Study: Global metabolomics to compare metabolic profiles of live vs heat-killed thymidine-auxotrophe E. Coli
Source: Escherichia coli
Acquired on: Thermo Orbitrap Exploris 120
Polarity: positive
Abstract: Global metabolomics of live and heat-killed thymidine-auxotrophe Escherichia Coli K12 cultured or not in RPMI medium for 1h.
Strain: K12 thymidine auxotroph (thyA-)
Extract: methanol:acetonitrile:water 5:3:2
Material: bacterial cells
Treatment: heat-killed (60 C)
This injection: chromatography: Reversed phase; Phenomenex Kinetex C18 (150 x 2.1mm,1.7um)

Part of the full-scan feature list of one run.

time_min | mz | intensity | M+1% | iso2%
3.76 | 78.999 | 5.2e5 | - | -
3.76 | 98.961 | 4.2e5 | - | -
3.76 | 154.486 | 4.2e5 | - | -
3.76 | 134.530 | 3.7e5 | - | -
3.76 | 320.887 | 3.4e5 | - | -
3.76 | 163.491 | 3.3e5 | - | -
3.76 | 177.981 | 3.2e5 | - | -
3.76 | 480.309 | 3.1e5 | - | -
3.76 | 89.011 | 2.7e5 | - | -
3.76 | 137.987 | 2.4e5 | - | -
3.76 | 92.522 | 2.4e5 | - | -
3.76 | 286.892 | 2.3e5 | - | -
3.76 | 157.974 | 2.2e5 | - | -
3.76 | 114.518 | 2.2e5 | - | -
3.76 | 382.224 | 2.2e5 | - | -
3.76 | 70.991 | 2.1e5 | - | -
3.76 | 207.501 | 2.0e5 | - | -
3.76 | 417.847 | 2.0e5 | - | -
3.76 | 171.959 | 2.0e5 | - | -
3.76 | 260.610 | 1.9e5 | - | -
3.76 | 153.959 | 1.8e5 | - | -
3.76 | 309.895 | 1.7e5 | - | -
3.76 | 289.927 | 1.5e5 | - | -
3.76 | 157.994 | 1.1e5 | - | -
3.76 | 230.005 | 9.6e4 | - | -
3.76 | 178.991 | 9.0e5 | - | -
3.76 | 91.009 | 6.9e5 | - | -
3.76 | 131.022 | 5.9e5 | - | -
3.76 | 400.238 | 5.1e5 | - | -
3.76 | 285.894 | 4.3e5 | - | -
3.76 | 139.018 | 3.8e5 | - | -
3.76 | 312.943 | 3.6e5 | - | -
3.76 | 142.984 | 3.1e5 | - | -
3.76 | 740.644 | 2.7e5 | - | -
3.76 | 203.022 | 2.6e5 | - | -
3.76 | 261.465 | 2.5e5 | - | -
3.76 | 155.975 | 2.5e5 | - | -
3.76 | 79.997 | 2.5e5 | - | -
3.76 | 326.920 | 2.5e5 | - | -
3.76 | 372.240 | 2.2e5 | - | -
